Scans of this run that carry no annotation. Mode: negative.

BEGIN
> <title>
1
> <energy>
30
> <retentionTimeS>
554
(558.9177,191)
(529.9560,191)
(506.0047,447)
(409.0461,128)
(408.0052,578)
(332.7902,128)
(244.1528,128)
(218.0163,128)
(217.0020,383)
(202.9873,255)
(194.1223,128)
(176.9337,191)
(174.9858,339)
(172.8337,128)
(159.9962,128)
(158.9241,830)
(156.9855,447)
(141.0267,128)
(131.1401,128)
(129.9916,128)
(127.0028,128)
(119.0379,191)
(116.9767,128)
(112.9857,319)
(111.0809,128)
(104.9606,128)
(102.9582,319)
(100.0341,128)
(92.9325,255)
(84.0382,128)
(83.2782,128)
(78.9565,255)
(74.0249,128)
(65.1731,128)
(61.1154,128)
(59.0142,999)
END

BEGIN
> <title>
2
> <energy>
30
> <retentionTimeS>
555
(506.0041,533)
(443.6851,133)
(429.9824,133)
(426.0335,133)
(409.7208,133)
(408.0085,200)
(322.9061,133)
(265.7147,133)
(261.0277,133)
(256.9420,133)
(219.0801,133)
(218.0076,266)
(217.0076,333)
(202.9883,133)
(189.3211,133)
(188.7061,133)
(180.6386,133)
(178.1331,133)
(176.9440,200)
(174.9967,200)
(174.9405,133)
(173.0172,133)
(159.0026,133)
(158.9238,549)
(156.9843,533)
(156.1099,133)
(145.9741,133)
(141.0192,200)
(134.9500,133)
(132.9794,133)
(112.9877,333)
(107.0557,133)
(104.9503,133)
(102.9582,333)
(61.9836,133)
(59.0143,999)
END

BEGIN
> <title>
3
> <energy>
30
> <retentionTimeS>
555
(638.8447,103)
(558.8948,309)
(543.9478,103)
(535.2226,154)
(505.9704,206)
(408.0184,463)
(337.5609,103)
(240.9885,103)
(231.2421,103)
(216.9980,360)
(202.9905,309)
(188.9543,103)
(182.8688,103)
(176.9422,103)
(174.9950,103)
(173.0143,262)
(172.0930,103)
(160.9795,103)
(158.9252,491)
(156.9822,360)
(148.0692,103)
(144.8873,154)
(142.9304,103)
(141.0192,206)
(126.9941,257)
(119.0328,103)
(112.9880,463)
(111.0809,103)
(104.9569,154)
(102.9554,257)
(94.9303,154)
(91.0029,154)
(87.0788,103)
(78.9565,103)
(59.0143,999)
(50.0598,103)
END

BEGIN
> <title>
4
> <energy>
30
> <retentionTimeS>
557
(837.0865,123)
(759.7010,123)
(558.8977,552)
(525.9056,123)
(506.0100,184)
(430.0191,184)
(426.0096,184)
(408.0088,123)
(242.9413,123)
(225.0605,123)
(217.0053,245)
(211.1491,123)
(192.6106,123)
(174.9902,245)
(174.0069,123)
(173.0208,277)
(162.9084,123)
(159.4671,123)
(158.9291,429)
(157.0073,123)
(156.9770,184)
(154.0854,123)
(144.9808,184)
(142.9722,123)
(133.0681,123)
(132.8707,123)
(126.9993,245)
(119.0366,184)
(116.9948,123)
(112.9866,429)
(104.9575,123)
(102.9648,184)
(92.9308,123)
(61.1187,123)
(59.5289,123)
(59.0162,999)
END

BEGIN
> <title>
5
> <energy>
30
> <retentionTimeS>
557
(558.9345,235)
(543.9305,118)
(542.8438,118)
(505.9978,235)
(497.1158,118)
(430.0114,176)
(426.0197,118)
(409.0067,118)
(408.0066,235)
(346.0514,118)
(308.0596,118)
(242.3087,118)
(240.9684,118)
(236.1658,118)
(217.0038,411)
(202.9839,176)
(192.9549,118)
(188.9680,118)
(174.9912,176)
(173.0058,294)
(160.9898,176)
(158.9272,705)
(156.9790,118)
(146.0937,118)
(142.9722,118)
(141.0166,470)
(134.0497,118)
(129.0869,118)
(126.9952,118)
(116.9773,176)
(112.9867,235)
(102.9507,294)
(93.3284,118)
(86.5404,176)
(71.0187,118)
(59.0144,999)
END

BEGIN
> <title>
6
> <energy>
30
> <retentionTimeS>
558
(731.3528,102)
(710.7269,102)
(558.8903,356)
(543.9484,102)
(509.9115,102)
(505.9958,102)
(408.0143,102)
(385.0436,102)
(326.8654,102)
(266.8791,102)
(217.0034,407)
(188.9680,102)
(176.9952,153)
(174.9958,426)
(173.0163,203)
(169.0583,102)
(158.9198,203)
(156.9773,356)
(156.0882,153)
(143.9941,102)
(142.9578,102)
(141.0177,153)
(128.0980,102)
(127.0100,102)
(115.0621,102)
(112.9880,254)
(105.0158,102)
(102.9600,102)
(100.0313,102)
(92.9518,102)
(87.0792,102)
(78.9571,153)
(68.9985,203)
(60.0262,102)
(59.0428,102)
(59.0167,999)
END

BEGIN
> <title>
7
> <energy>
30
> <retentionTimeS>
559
(638.9002,113)
(559.9327,113)
(558.9249,113)
(536.2407,113)
(529.9234,113)
(520.0391,113)
(505.9958,113)
(454.8275,113)
(445.9709,113)
(408.0030,283)
(328.9430,113)
(324.5265,113)
(274.9289,113)
(272.0984,113)
(217.0022,396)
(202.9959,170)
(195.4545,113)
(183.2771,113)
(179.0524,113)
(161.6967,113)
(158.9974,170)
(158.9220,396)
(156.9790,170)
(155.5881,113)
(142.9688,113)
(141.0309,113)
(126.9952,113)
(119.0406,283)
(116.9708,113)
(112.9831,226)
(104.9538,113)
(102.9588,226)
(73.0274,170)
(65.9645,113)
(60.0162,113)
(59.0150,999)
END

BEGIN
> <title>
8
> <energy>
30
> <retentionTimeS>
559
(655.8223,125)
(558.9008,125)
(543.9099,125)
(514.4526,125)
(505.9935,287)
(505.9159,150)
(408.0157,125)
(217.0008,624)
(202.9978,125)
(186.6478,125)
(183.7618,62)
(183.4010,62)
(181.2783,62)
(179.5664,62)
(176.9464,250)
(174.9936,187)
(174.2292,62)
(174.0157,125)
(160.9636,125)
(159.9881,125)
(156.9837,375)
(156.1069,250)
(142.9273,125)
(141.0193,187)
(129.9637,125)
(128.9652,125)
(119.0337,312)
(116.9849,125)
(114.2304,125)
(112.9842,358)
(104.9612,125)
(102.9581,340)
(92.9228,187)
(75.0138,125)
(59.5799,125)
(59.0161,999)
END

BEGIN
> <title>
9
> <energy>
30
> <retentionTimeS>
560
(971.5020,64)
(580.8967,97)
(573.9366,64)
(558.9065,97)
(543.9261,97)
(525.9215,64)
(505.9971,258)
(447.9940,64)
(426.0066,64)
(414.8174,64)
(408.0116,186)
(374.9721,64)
(328.0532,64)
(311.2831,64)
(240.9192,64)
(217.0077,217)
(202.9933,97)
(176.9295,64)
(174.9957,97)
(171.0309,64)
(160.6986,64)
(159.5670,64)
(158.9895,97)
(158.9273,64)
(156.9788,193)
(146.9722,64)
(143.0144,64)
(141.0107,161)
(127.0030,129)
(119.0297,64)
(118.9435,64)
(112.9893,129)
(104.9612,64)
(92.9266,129)
(62.8684,64)
(59.0153,999)
END

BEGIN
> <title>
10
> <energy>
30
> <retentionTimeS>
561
(558.8916,153)
(551.9469,71)
(505.9611,107)
(479.1384,71)
(426.0071,107)
(409.9998,71)
(408.0068,107)
(365.3372,71)
(354.8345,71)
(351.5861,71)
(324.9433,71)
(270.9803,71)
(255.8912,71)
(217.9939,71)
(216.9976,214)
(202.9885,250)
(190.0502,71)
(176.9340,71)
(174.9875,71)
(174.9452,71)
(174.0111,71)
(173.0106,214)
(158.9395,71)
(158.9084,80)
(157.9894,71)
(157.1340,71)
(156.9785,214)
(149.2797,71)
(142.9612,71)
(141.0046,107)
(129.0255,71)
(127.0092,143)
(112.9860,357)
(78.9617,107)
(73.0258,71)
(59.0149,999)
END

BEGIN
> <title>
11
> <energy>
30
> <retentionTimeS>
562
(975.7794,118)
(880.2301,118)
(664.7219,118)
(558.9038,470)
(516.8596,118)
(506.0027,353)
(445.9777,118)
(429.9884,118)
(426.0329,118)
(408.0231,294)
(300.8961,118)
(248.9760,118)
(216.9945,584)
(197.4761,59)
(188.9753,294)
(176.1548,118)
(174.9909,294)
(174.9494,118)
(158.9953,176)
(158.9198,353)
(156.9762,235)
(152.2494,59)
(142.9660,235)
(129.9711,118)
(129.0947,118)
(127.0044,396)
(118.9674,118)
(112.9857,411)
(102.9578,294)
(94.9277,118)
(92.9368,118)
(84.0388,118)
(73.0309,176)
(62.4018,118)
(60.0140,118)
(59.0149,999)
END

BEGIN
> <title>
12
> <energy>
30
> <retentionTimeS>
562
(558.8937,353)
(239.0582,118)
(238.8919,118)
(231.2901,118)
(216.9999,353)
(209.1131,176)
(202.9955,176)
(182.8693,118)
(181.3185,176)
(176.9342,176)
(174.9639,294)
(173.0091,254)
(170.0659,235)
(158.9953,176)
(158.9233,176)
(157.9741,118)
(156.9792,235)
(146.9571,118)
(142.9681,118)
(137.0169,118)
(134.0569,118)
(129.0977,118)
(126.9993,178)
(126.9064,118)
(126.0939,118)
(124.0097,118)
(119.0299,176)
(116.9708,118)
(112.9880,411)
(102.9576,294)
(100.0384,118)
(98.9915,118)
(78.9628,118)
(73.0267,353)
(60.0166,235)
(59.0148,999)
END

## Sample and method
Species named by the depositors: Drosophila melanogaster
Acquired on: Waters Xevo QTofMS
Sample: sex: male; strain: w1118; organism: Drosophila melanogaster; age: 7 days; genotype: wild-type
Study: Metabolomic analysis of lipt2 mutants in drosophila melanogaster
